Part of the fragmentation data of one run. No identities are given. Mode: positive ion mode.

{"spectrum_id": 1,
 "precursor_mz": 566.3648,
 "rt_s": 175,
 "mz_values": [87.044, 89.059, 133.086, 177.112, 221.138, 547.332, 548.336, 549.338, 564.359, 566.364],
 "intensity_values": [3, 31, 31, 15, 4, 68, 16, 5, 100, 7]}

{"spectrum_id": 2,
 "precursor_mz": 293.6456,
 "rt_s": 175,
 "mz_values": [161.064, 163.028, 189.044, 196.086, 207.051, 233.071, 249.118, 251.082, 271.132, 277.099],
 "intensity_values": [27, 32, 25, 29, 50, 33, 31, 42, 100, 49]}

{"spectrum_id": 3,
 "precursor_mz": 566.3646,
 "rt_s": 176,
 "mz_values": [89.059, 133.085, 134.090, 177.113, 221.137, 547.332, 548.334, 549.336, 564.359, 566.364],
 "intensity_values": [33, 32, 4, 15, 5, 68, 18, 5, 100, 6]}

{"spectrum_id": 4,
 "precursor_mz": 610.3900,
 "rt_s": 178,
 "mz_values": [89.059, 133.086, 134.088, 177.112, 221.138, 591.358, 592.363, 593.364, 608.385, 610.391],
 "intensity_values": [25, 29, 2, 10, 3, 47, 13, 3, 100, 7]}

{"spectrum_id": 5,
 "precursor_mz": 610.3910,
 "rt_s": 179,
 "mz_values": [87.043, 89.059, 133.086, 177.112, 221.139, 591.359, 592.364, 593.367, 608.385, 610.390],
 "intensity_values": [3, 26, 27, 11, 4, 50, 14, 3, 100, 7]}

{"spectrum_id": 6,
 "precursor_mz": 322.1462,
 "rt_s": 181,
 "mz_values": [103.038, 168.055, 196.086, 227.103, 235.097, 251.078, 259.090, 271.124, 278.123, 322.147],
 "intensity_values": [8, 9, 15, 11, 8, 8, 8, 8, 9, 100]}

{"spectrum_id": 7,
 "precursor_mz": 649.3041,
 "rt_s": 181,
 "mz_values": [89.060, 133.076, 167.065, 460.125, 461.251, 465.064, 472.100, 567.052, 591.353, 649.306],
 "intensity_values": [18, 10, 13, 12, 11, 11, 11, 12, 18, 100]}

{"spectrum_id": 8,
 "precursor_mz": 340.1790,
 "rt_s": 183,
 "mz_values": [89.057, 133.083, 144.078, 166.092, 232.132, 337.668, 338.170, 338.673, 340.179],
 "intensity_values": [1, 1, 1, 1, 1, 1, 5, 2, 100]}

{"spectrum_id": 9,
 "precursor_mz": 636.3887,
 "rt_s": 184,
 "mz_values": [87.043, 89.059, 133.086, 177.112, 221.139, 265.164, 309.191, 353.216, 397.241, 636.388],
 "intensity_values": [8, 83, 100, 53, 17, 8, 12, 8, 9, 39]}

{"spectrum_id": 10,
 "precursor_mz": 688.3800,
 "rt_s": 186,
 "mz_values": [231.107, 272.144, 359.185, 363.160, 569.324, 639.545, 664.070, 685.324, 686.332, 688.378],
 "intensity_values": [7, 7, 6, 8, 10, 7, 7, 61, 27, 100]}

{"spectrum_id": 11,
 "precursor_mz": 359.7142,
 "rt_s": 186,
 "mz_values": [89.059, 133.085, 144.077, 166.090, 177.111, 188.105, 207.053, 210.117, 233.071, 351.201],
 "intensity_values": [100, 53, 29, 60, 21, 50, 18, 19, 17, 37]}

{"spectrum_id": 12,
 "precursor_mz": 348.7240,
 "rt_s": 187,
 "mz_values": [89.059, 124.081, 133.086, 146.094, 155.100, 166.090, 177.112, 188.104, 221.139, 340.209],
 "intensity_values": [83, 13, 100, 10, 15, 16, 51, 10, 14, 13]}

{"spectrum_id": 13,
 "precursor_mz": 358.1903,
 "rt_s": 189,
 "mz_values": [89.058, 103.040, 133.086, 134.090, 166.090, 173.076, 177.119, 210.119, 232.135, 251.077],
 "intensity_values": [100, 79, 44, 42, 92, 40, 47, 40, 44, 62]}

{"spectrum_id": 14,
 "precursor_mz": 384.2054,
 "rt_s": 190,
 "mz_values": [89.058, 133.086, 144.077, 166.089, 177.111, 188.103, 210.115, 381.699, 382.202, 384.205],
 "intensity_values": [7, 6, 6, 4, 2, 4, 4, 6, 4, 100]}

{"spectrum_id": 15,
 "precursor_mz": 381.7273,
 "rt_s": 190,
 "mz_values": [89.059, 133.085, 144.077, 166.090, 177.113, 188.102, 210.117, 232.128, 359.188, 373.214],
 "intensity_values": [100, 57, 33, 47, 28, 35, 24, 13, 17, 53]}

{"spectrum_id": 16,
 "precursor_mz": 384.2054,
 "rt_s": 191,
 "mz_values": [89.058, 133.086, 144.076, 166.091, 188.103, 232.131, 381.699, 382.203, 382.704, 384.206],
 "intensity_values": [7, 3, 3, 5, 4, 2, 6, 2, 2, 100]}

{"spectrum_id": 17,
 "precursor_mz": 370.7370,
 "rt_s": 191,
 "mz_values": [89.059, 111.073, 133.085, 144.077, 155.098, 166.090, 177.112, 188.103, 199.126, 221.140],
 "intensity_values": [100, 14, 92, 12, 24, 12, 62, 12, 15, 22]}

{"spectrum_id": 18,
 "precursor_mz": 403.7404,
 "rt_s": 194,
 "mz_values": [89.058, 133.085, 144.077, 166.089, 177.112, 188.103, 210.113, 232.129, 395.225, 395.730],
 "intensity_values": [100, 55, 24, 44, 42, 41, 23, 25, 34, 27]}

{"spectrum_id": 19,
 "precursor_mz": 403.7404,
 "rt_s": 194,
 "mz_values": [89.058, 133.084, 144.077, 166.089, 177.113, 188.103, 210.119, 232.130, 395.230, 395.732],
 "intensity_values": [100, 87, 33, 36, 54, 29, 21, 32, 51, 24]}

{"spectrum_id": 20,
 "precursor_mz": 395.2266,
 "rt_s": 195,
 "mz_values": [89.059, 102.069, 124.080, 133.085, 144.078, 155.100, 166.091, 177.111, 188.105, 210.119],
 "intensity_values": [85, 10, 11, 100, 18, 11, 34, 27, 33, 13]}

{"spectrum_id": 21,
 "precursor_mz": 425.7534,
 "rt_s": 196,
 "mz_values": [89.058, 133.086, 144.078, 166.090, 177.111, 188.104, 210.117, 232.132, 406.253, 417.242],
 "intensity_values": [100, 66, 53, 62, 41, 57, 48, 26, 25, 80]}

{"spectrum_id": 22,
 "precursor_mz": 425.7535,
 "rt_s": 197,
 "mz_values": [89.059, 133.086, 144.077, 166.091, 177.112, 188.103, 210.118, 232.129, 417.242, 417.744],
 "intensity_values": [100, 74, 31, 64, 44, 38, 47, 30, 95, 26]}

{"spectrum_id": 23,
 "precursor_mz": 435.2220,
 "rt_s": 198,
 "mz_values": [103.038, 133.091, 166.092, 173.077, 177.120, 188.099, 195.094, 424.227, 432.713, 435.222],
 "intensity_values": [6, 7, 13, 7, 10, 8, 8, 7, 8, 100]}

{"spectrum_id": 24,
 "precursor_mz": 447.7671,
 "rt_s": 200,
 "mz_values": [89.059, 133.085, 166.090, 177.111, 188.102, 210.117, 221.140, 232.130, 439.255, 439.750],
 "intensity_values": [100, 83, 73, 32, 31, 46, 24, 38, 65, 19]}

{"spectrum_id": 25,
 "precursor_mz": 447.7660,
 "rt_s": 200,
 "mz_values": [89.058, 133.087, 144.078, 166.090, 177.111, 188.106, 210.119, 254.144, 439.257, 439.759],
 "intensity_values": [65, 100, 36, 58, 65, 63, 56, 54, 50, 38]}

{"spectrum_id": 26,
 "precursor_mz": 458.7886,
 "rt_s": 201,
 "mz_values": [89.059, 133.086, 144.077, 166.091, 177.112, 188.103, 199.127, 221.137, 243.154, 457.233],
 "intensity_values": [96, 100, 34, 25, 65, 23, 21, 35, 17, 78]}

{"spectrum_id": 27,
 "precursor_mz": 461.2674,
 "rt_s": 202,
 "mz_values": [89.059, 133.086, 144.077, 155.097, 166.091, 177.111, 188.103, 199.125, 210.117, 221.138],
 "intensity_values": [80, 100, 23, 12, 30, 45, 26, 13, 16, 20]}

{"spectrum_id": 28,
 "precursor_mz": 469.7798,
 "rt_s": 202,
 "mz_values": [89.060, 133.085, 144.074, 166.089, 177.110, 188.104, 210.115, 232.128, 276.156, 461.266],
 "intensity_values": [100, 92, 25, 33, 28, 29, 38, 20, 19, 36]}

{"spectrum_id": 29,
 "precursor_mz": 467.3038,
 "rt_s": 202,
 "mz_values": [89.060, 133.085, 144.076, 166.089, 210.117, 254.148, 461.267, 461.772, 465.251, 465.744],
 "intensity_values": [89, 100, 30, 32, 33, 32, 50, 39, 80, 34]}

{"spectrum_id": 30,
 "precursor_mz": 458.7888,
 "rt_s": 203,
 "mz_values": [87.042, 89.059, 103.040, 133.086, 155.099, 177.113, 188.105, 199.126, 221.139, 457.228],
 "intensity_values": [19, 100, 22, 76, 18, 42, 21, 16, 23, 15]}

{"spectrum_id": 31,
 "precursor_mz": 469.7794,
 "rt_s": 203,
 "mz_values": [89.059, 133.085, 144.078, 177.112, 188.102, 195.094, 210.116, 221.137, 232.127, 461.267],
 "intensity_values": [100, 62, 28, 31, 45, 23, 28, 23, 18, 39]}

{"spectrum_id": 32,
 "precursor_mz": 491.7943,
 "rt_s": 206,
 "mz_values": [89.059, 133.083, 144.079, 166.088, 177.112, 188.105, 210.113, 221.142, 483.288, 483.775],
 "intensity_values": [100, 35, 17, 35, 29, 25, 23, 18, 15, 19]}

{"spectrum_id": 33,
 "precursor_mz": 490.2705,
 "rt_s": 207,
 "mz_values": [87.041, 89.059, 103.038, 124.084, 133.084, 177.111, 188.108, 221.140, 243.153, 265.164],
 "intensity_values": [12, 57, 34, 13, 100, 36, 24, 21, 13, 16]}

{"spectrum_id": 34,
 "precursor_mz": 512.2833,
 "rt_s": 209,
 "mz_values": [87.045, 89.058, 103.037, 133.085, 144.076, 177.112, 188.114, 210.117, 221.139, 232.128],
 "intensity_values": [24, 100, 50, 93, 21, 37, 20, 52, 22, 32]}

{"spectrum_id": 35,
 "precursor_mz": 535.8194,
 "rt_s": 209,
 "mz_values": [89.058, 133.086, 166.088, 177.112, 188.103, 210.117, 221.140, 527.314, 527.811, 535.812],
 "intensity_values": [87, 80, 42, 74, 76, 30, 42, 71, 100, 86]}

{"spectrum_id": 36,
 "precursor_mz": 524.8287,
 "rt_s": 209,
 "mz_values": [89.059, 133.086, 144.077, 166.091, 177.113, 188.102, 210.115, 221.139, 243.148, 523.274],
 "intensity_values": [87, 100, 27, 30, 47, 30, 32, 32, 17, 47]}

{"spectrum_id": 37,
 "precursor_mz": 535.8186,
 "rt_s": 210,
 "mz_values": [89.059, 133.085, 144.078, 177.108, 188.104, 221.143, 232.130, 276.156, 527.305, 527.805],
 "intensity_values": [78, 100, 21, 16, 18, 20, 19, 12, 46, 24]}

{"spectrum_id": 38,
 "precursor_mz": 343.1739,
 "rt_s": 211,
 "mz_values": [80.949, 121.060, 152.104, 158.084, 166.950, 261.034, 281.096, 283.082, 285.077, 343.171],
 "intensity_values": [4, 4, 4, 4, 4, 5, 4, 3, 3, 100]}

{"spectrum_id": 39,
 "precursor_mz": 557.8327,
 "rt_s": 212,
 "mz_values": [87.042, 89.058, 133.085, 177.113, 210.115, 254.144, 546.847, 549.319, 549.821, 557.830],
 "intensity_values": [18, 79, 100, 43, 23, 18, 25, 96, 32, 59]}

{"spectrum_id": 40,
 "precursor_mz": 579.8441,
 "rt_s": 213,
 "mz_values": [89.061, 133.086, 177.112, 193.050, 276.155, 563.271, 571.336, 571.828, 577.372, 579.848],
 "intensity_values": [83, 71, 58, 52, 27, 35, 60, 41, 25, 100]}

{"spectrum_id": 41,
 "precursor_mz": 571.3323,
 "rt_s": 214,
 "mz_values": [89.059, 133.085, 144.077, 166.092, 177.112, 188.103, 210.117, 221.140, 232.130, 254.143],
 "intensity_values": [83, 100, 25, 33, 60, 23, 41, 27, 36, 27]}

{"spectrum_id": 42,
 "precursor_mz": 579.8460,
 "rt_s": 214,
 "mz_values": [89.059, 133.085, 177.112, 188.102, 193.050, 210.118, 232.128, 571.333, 571.837, 579.847],
 "intensity_values": [70, 80, 43, 30, 31, 34, 32, 56, 64, 100]}

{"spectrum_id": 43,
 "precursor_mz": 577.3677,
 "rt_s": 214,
 "mz_values": [89.059, 133.085, 177.113, 188.103, 221.139, 232.126, 571.333, 571.835, 575.313, 577.369],
 "intensity_values": [94, 95, 56, 31, 38, 38, 100, 38, 41, 42]}

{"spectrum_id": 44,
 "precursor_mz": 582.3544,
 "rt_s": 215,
 "mz_values": [87.043, 89.059, 133.085, 155.100, 177.113, 199.125, 221.139, 243.154, 265.164, 579.841],
 "intensity_values": [13, 71, 100, 20, 71, 25, 50, 10, 21, 10]}

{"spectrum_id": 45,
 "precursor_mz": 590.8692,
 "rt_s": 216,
 "mz_values": [89.058, 133.086, 144.076, 177.113, 188.104, 210.115, 221.139, 232.130, 587.846, 589.312],
 "intensity_values": [91, 100, 13, 45, 34, 19, 21, 25, 10, 64]}

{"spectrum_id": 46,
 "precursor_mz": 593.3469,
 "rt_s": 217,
 "mz_values": [89.059, 131.070, 133.085, 144.077, 166.093, 177.111, 210.116, 221.137, 232.133, 298.170],
 "intensity_values": [100, 25, 92, 23, 31, 37, 22, 26, 33, 27]}

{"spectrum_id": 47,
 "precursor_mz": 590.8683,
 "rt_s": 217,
 "mz_values": [89.060, 103.037, 133.085, 144.078, 177.110, 199.127, 221.138, 232.132, 276.156, 589.319],
 "intensity_values": [89, 34, 84, 21, 100, 34, 49, 24, 20, 52]}

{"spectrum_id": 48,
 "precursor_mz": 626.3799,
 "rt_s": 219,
 "mz_values": [89.059, 133.085, 177.112, 199.127, 221.138, 243.153, 265.165, 623.033, 624.034, 624.375],
 "intensity_values": [39, 48, 39, 8, 14, 13, 10, 100, 28, 10]}

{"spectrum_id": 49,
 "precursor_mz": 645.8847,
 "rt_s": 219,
 "mz_values": [89.059, 133.087, 177.113, 634.893, 637.370, 637.876, 643.407, 643.903, 644.000, 645.887],
 "intensity_values": [44, 36, 18, 18, 27, 17, 24, 17, 9, 100]}

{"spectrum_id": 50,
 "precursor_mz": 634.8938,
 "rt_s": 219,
 "mz_values": [87.043, 89.058, 133.085, 144.077, 177.112, 188.103, 221.142, 254.139, 276.156, 633.339],
 "intensity_values": [13, 60, 100, 13, 24, 14, 28, 14, 15, 57]}

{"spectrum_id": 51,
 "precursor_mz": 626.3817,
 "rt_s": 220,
 "mz_values": [89.058, 133.085, 177.113, 199.128, 221.137, 243.150, 541.012, 622.027, 623.033, 624.036],
 "intensity_values": [26, 32, 22, 13, 18, 9, 13, 6, 100, 28]}

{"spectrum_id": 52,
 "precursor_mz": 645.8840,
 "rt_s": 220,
 "mz_values": [89.058, 103.038, 133.086, 177.111, 221.138, 634.895, 635.393, 637.874, 643.406, 645.884],
 "intensity_values": [48, 13, 63, 36, 37, 22, 14, 18, 24, 100]}

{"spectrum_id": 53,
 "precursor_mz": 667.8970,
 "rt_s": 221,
 "mz_values": [89.059, 133.086, 144.077, 177.112, 656.904, 659.389, 659.894, 660.383, 665.426, 667.899],
 "intensity_values": [40, 52, 15, 24, 14, 20, 19, 16, 23, 100]}

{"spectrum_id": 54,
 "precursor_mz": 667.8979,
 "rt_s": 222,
 "mz_values": [87.041, 89.059, 133.085, 177.109, 221.144, 243.152, 265.165, 276.162, 659.385, 667.898],
 "intensity_values": [20, 54, 100, 31, 23, 30, 21, 17, 24, 64]}

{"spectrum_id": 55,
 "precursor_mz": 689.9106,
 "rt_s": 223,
 "mz_values": [89.058, 133.086, 177.114, 232.127, 276.152, 678.915, 681.396, 687.428, 687.923, 689.913],
 "intensity_values": [29, 34, 32, 19, 14, 33, 38, 54, 31, 100]}

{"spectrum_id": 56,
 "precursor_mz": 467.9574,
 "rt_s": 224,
 "mz_values": [89.059, 102.068, 124.080, 133.085, 155.098, 166.088, 177.112, 188.101, 215.129, 435.264],
 "intensity_values": [92, 24, 38, 100, 30, 22, 54, 22, 78, 20]}

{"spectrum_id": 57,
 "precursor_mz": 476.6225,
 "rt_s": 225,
 "mz_values": [89.059, 102.066, 124.082, 133.085, 146.094, 155.099, 166.091, 177.112, 199.127, 221.140],
 "intensity_values": [89, 20, 24, 100, 18, 27, 11, 64, 16, 21]}

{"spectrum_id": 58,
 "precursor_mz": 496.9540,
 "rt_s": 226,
 "mz_values": [89.058, 90.064, 133.084, 144.079, 166.092, 177.114, 188.105, 210.116, 265.140, 276.158],
 "intensity_values": [100, 25, 46, 50, 54, 53, 74, 22, 33, 30]}

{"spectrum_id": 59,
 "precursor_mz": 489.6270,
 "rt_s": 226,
 "mz_values": [89.059, 133.086, 144.077, 155.099, 166.089, 177.114, 188.103, 210.117, 232.138, 276.157],
 "intensity_values": [100, 55, 24, 13, 37, 25, 30, 15, 15, 18]}

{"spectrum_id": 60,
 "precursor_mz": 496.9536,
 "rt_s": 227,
 "mz_values": [87.043, 89.058, 133.086, 144.076, 155.096, 166.090, 177.114, 188.099, 210.118, 221.140],
 "intensity_values": [29, 100, 69, 21, 20, 16, 66, 27, 18, 26]}

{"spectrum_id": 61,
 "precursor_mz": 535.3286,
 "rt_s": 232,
 "mz_values": [80.055, 89.059, 102.070, 124.079, 133.085, 155.097, 177.111, 199.122, 221.136, 533.260],
 "intensity_values": [25, 82, 16, 28, 100, 30, 85, 16, 15, 29]}

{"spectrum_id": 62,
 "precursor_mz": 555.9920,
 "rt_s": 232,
 "mz_values": [89.058, 124.081, 133.084, 155.101, 166.091, 177.112, 215.126, 221.135, 243.146, 265.166],
 "intensity_values": [91, 29, 100, 19, 26, 35, 66, 19, 21, 18]}

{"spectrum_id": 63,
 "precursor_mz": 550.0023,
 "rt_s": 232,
 "mz_values": [89.059, 102.068, 124.079, 133.086, 146.094, 155.099, 177.112, 199.123, 221.140, 265.168],
 "intensity_values": [100, 17, 34, 94, 23, 55, 89, 16, 36, 17]}

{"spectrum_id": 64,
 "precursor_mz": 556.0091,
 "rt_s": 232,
 "mz_values": [89.059, 124.080, 133.085, 166.090, 177.112, 188.105, 210.115, 215.128, 221.139, 254.142],
 "intensity_values": [100, 32, 94, 29, 83, 44, 32, 26, 30, 28]}

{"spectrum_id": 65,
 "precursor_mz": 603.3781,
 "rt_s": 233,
 "mz_values": [89.060, 215.127, 216.129, 259.157, 303.179, 347.202, 567.341, 585.349, 586.352, 603.373],
 "intensity_values": [9, 100, 13, 17, 10, 6, 13, 18, 9, 19]}

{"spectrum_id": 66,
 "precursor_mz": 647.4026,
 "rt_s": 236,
 "mz_values": [89.060, 133.085, 197.123, 215.128, 216.130, 259.154, 303.185, 611.359, 629.373, 647.401],
 "intensity_values": [11, 8, 8, 100, 20, 19, 9, 10, 13, 30]}

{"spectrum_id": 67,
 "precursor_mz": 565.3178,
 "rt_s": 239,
 "mz_values": [130.094, 159.036, 173.005, 243.118, 489.561, 497.214, 516.197, 543.754, 562.311, 565.320],
 "intensity_values": [7, 7, 7, 7, 11, 7, 8, 7, 8, 100]}

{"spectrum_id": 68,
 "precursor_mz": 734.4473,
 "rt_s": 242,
 "mz_values": [138.047, 215.128, 259.159, 263.098, 285.173, 292.161, 611.290, 617.410, 626.160, 699.054],
 "intensity_values": [28, 100, 90, 22, 25, 23, 28, 23, 24, 25]}

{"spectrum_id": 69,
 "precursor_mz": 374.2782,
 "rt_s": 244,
 "mz_values": [119.086, 173.130, 185.129, 195.137, 199.113, 213.166, 301.211, 337.252, 355.265, 356.265],
 "intensity_values": [8, 7, 8, 5, 5, 7, 5, 7, 100, 29]}

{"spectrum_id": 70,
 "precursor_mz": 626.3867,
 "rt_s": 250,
 "mz_values": [133.086, 245.939, 246.924, 289.941, 478.982, 541.013, 559.018, 622.022, 623.030, 624.036],
 "intensity_values": [5, 5, 7, 6, 5, 15, 6, 9, 100, 34]}

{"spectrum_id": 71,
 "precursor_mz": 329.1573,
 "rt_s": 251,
 "mz_values": [83.086, 137.056, 150.090, 175.028, 197.128, 203.112, 262.052, 310.224, 327.181, 329.158],
 "intensity_values": [7, 8, 7, 7, 7, 9, 7, 8, 9, 100]}

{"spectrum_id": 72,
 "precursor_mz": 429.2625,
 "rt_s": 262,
 "mz_values": [80.053, 83.023, 85.099, 225.078, 235.123, 308.204, 383.305, 411.211, 427.236, 429.264],
 "intensity_values": [6, 7, 5, 9, 6, 7, 6, 6, 20, 100]}

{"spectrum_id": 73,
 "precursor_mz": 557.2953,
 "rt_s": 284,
 "mz_values": [87.048, 117.092, 147.118, 166.088, 232.132, 335.240, 489.075, 518.323, 541.394, 557.295],
 "intensity_values": [9, 14, 10, 13, 12, 17, 11, 12, 13, 100]}

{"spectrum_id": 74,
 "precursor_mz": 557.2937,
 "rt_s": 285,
 "mz_values": [164.922, 177.115, 179.021, 217.071, 295.207, 366.203, 399.229, 541.394, 555.278, 557.291],
 "intensity_values": [7, 8, 7, 7, 8, 9, 7, 7, 7, 100]}

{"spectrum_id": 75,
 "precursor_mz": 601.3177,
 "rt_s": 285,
 "mz_values": [109.100, 131.068, 167.091, 183.118, 242.285, 275.129, 401.051, 541.017, 599.293, 601.321],
 "intensity_values": [10, 9, 9, 10, 9, 10, 11, 9, 21, 100]}

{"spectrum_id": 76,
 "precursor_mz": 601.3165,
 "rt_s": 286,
 "mz_values": [103.032, 255.167, 310.989, 338.996, 341.170, 422.656, 436.695, 598.374, 599.278, 601.320],
 "intensity_values": [9, 12, 10, 10, 9, 10, 10, 11, 14, 100]}

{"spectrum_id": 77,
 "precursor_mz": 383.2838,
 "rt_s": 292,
 "mz_values": [89.059, 171.138, 172.142, 173.142, 338.383, 365.255, 366.254],
 "intensity_values": [2, 100, 15, 1, 1, 16, 2]}

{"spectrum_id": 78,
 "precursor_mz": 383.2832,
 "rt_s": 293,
 "mz_values": [133.085, 171.086, 171.138, 172.141, 203.166, 265.170, 365.255, 366.251],
 "intensity_values": [2, 1, 100, 14, 1, 1, 14, 2]}

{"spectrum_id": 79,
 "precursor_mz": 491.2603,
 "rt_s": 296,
 "mz_values": [129.038, 155.096, 190.962, 313.230, 385.201, 395.240, 451.220, 469.123, 489.268, 491.260],
 "intensity_values": [8, 10, 7, 12, 7, 20, 9, 10, 59, 100]}

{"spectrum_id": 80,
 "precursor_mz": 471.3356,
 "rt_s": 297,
 "mz_values": [89.059, 133.086, 171.138, 172.141, 173.143, 177.113, 303.214, 453.307, 454.314, 471.334],
 "intensity_values": [2, 3, 100, 11, 1, 2, 1, 18, 3, 3]}

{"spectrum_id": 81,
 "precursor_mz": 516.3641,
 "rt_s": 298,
 "mz_values": [89.059, 133.084, 171.138, 172.141, 177.113, 303.216, 497.333, 498.337, 514.359, 516.367],
 "intensity_values": [3, 4, 100, 9, 2, 2, 20, 5, 23, 2]}

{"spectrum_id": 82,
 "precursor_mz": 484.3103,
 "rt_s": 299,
 "mz_values": [89.059, 103.037, 131.069, 133.085, 171.137, 172.140, 173.146, 347.235, 467.281, 484.311],
 "intensity_values": [4, 5, 4, 4, 100, 8, 2, 4, 3, 16]}

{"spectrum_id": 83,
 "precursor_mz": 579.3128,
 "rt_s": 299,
 "mz_values": [122.107, 171.137, 390.282, 402.283, 452.188, 483.293, 513.222, 531.229, 577.321, 579.314],
 "intensity_values": [3, 8, 3, 3, 3, 5, 4, 3, 43, 100]}

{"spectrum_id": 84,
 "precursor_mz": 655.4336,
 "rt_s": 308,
 "mz_values": [98.983, 147.115, 325.254, 326.257, 353.248, 371.257, 372.261, 389.268, 390.273, 655.432],
 "intensity_values": [11, 16, 61, 14, 12, 100, 18, 56, 12, 16]}

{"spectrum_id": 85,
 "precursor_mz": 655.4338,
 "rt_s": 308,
 "mz_values": [98.982, 325.252, 326.254, 353.260, 371.257, 372.260, 389.269, 390.271, 653.273, 655.426],
 "intensity_values": [19, 20, 15, 11, 100, 31, 51, 13, 10, 12]}

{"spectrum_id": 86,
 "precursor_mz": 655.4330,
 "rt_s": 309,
 "mz_values": [98.984, 325.251, 343.130, 353.252, 357.144, 371.259, 372.268, 389.270, 390.273, 655.432],
 "intensity_values": [33, 38, 20, 27, 23, 100, 30, 71, 23, 34]}

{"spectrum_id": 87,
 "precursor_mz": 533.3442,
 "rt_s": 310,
 "mz_values": [98.984, 118.085, 120.088, 173.129, 199.117, 247.167, 267.171, 428.187, 485.146, 531.339],
 "intensity_values": [100, 13, 10, 8, 6, 6, 16, 6, 6, 20]}

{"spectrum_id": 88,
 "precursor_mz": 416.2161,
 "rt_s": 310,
 "mz_values": [107.084, 119.085, 120.087, 133.102, 135.080, 137.083, 341.195, 355.122, 391.147, 416.218],
 "intensity_values": [7, 100, 14, 4, 16, 4, 3, 3, 7, 5]}

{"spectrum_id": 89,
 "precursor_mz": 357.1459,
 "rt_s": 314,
 "mz_values": [81.070, 123.114, 145.100, 183.053, 211.171, 263.235, 297.242, 313.156, 333.183, 357.146],
 "intensity_values": [9, 7, 6, 10, 6, 6, 9, 6, 7, 100]}

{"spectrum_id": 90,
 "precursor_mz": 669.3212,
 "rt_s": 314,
 "mz_values": [124.078, 131.065, 173.132, 222.155, 357.148, 358.141, 489.315, 590.330, 621.815, 650.414],
 "intensity_values": [8, 8, 7, 11, 100, 16, 7, 7, 8, 7]}

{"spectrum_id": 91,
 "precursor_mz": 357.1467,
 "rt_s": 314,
 "mz_values": [119.094, 209.121, 219.052, 280.268, 297.265, 315.197, 344.329, 355.239, 355.278, 357.146],
 "intensity_values": [12, 8, 8, 7, 8, 8, 7, 14, 9, 100]}

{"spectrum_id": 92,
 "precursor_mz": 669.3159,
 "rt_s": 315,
 "mz_values": [161.134, 231.187, 336.172, 357.147, 358.154, 360.148, 375.162, 612.437, 650.369, 669.313],
 "intensity_values": [10, 10, 11, 100, 26, 10, 12, 9, 11, 16]}

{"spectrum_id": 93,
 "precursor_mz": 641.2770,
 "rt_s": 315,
 "mz_values": [173.134, 199.147, 259.171, 408.202, 521.233, 521.282, 581.262, 582.268, 639.300, 641.277],
 "intensity_values": [8, 21, 8, 8, 10, 8, 24, 10, 39, 100]}

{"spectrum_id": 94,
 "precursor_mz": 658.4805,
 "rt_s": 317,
 "mz_values": [117.091, 175.134, 233.176, 234.183, 262.201, 291.213, 343.126, 349.258, 414.173, 658.487],
 "intensity_values": [100, 72, 16, 12, 9, 23, 17, 13, 9, 8]}

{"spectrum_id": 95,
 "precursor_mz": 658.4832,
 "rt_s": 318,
 "mz_values": [117.091, 133.083, 175.132, 233.175, 234.183, 291.222, 343.129, 349.253, 357.287, 655.284],
 "intensity_values": [100, 16, 59, 36, 13, 14, 15, 10, 15, 18]}

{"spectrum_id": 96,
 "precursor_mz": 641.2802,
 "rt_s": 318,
 "mz_values": [143.084, 143.108, 147.118, 185.152, 199.152, 200.153, 331.195, 579.278, 639.299, 641.282],
 "intensity_values": [25, 12, 12, 16, 26, 13, 12, 43, 92, 100]}

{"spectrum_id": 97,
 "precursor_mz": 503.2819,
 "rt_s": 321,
 "mz_values": [113.056, 117.068, 133.974, 151.069, 188.154, 364.281, 367.208, 457.278, 458.165, 503.284],
 "intensity_values": [9, 7, 7, 8, 8, 7, 8, 9, 7, 100]}

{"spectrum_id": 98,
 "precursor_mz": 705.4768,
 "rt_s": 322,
 "mz_values": [215.178, 337.253, 339.271, 357.279, 358.282, 359.287, 373.275, 375.288, 376.284, 703.422],
 "intensity_values": [5, 5, 8, 100, 22, 5, 4, 14, 6, 5]}

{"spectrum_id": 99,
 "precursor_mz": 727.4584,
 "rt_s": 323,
 "mz_values": [195.139, 265.172, 321.243, 357.277, 415.282, 416.283, 433.297, 434.297, 724.332, 725.323],
 "intensity_values": [8, 6, 7, 10, 100, 27, 19, 7, 7, 9]}

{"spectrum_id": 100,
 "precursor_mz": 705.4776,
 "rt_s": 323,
 "mz_values": [133.103, 195.139, 337.246, 355.265, 356.273, 357.142, 357.282, 358.284, 373.275, 375.295],
 "intensity_values": [11, 11, 14, 27, 14, 10, 100, 25, 28, 6]}

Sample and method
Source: Homo sapiens
Instrument: maXis
Preparation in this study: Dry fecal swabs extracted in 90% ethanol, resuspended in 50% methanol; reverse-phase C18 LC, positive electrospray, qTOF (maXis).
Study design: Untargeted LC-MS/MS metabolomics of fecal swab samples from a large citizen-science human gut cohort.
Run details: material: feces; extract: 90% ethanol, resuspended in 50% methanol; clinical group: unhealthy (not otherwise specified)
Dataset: AmericanGut3K dataset
MassIVE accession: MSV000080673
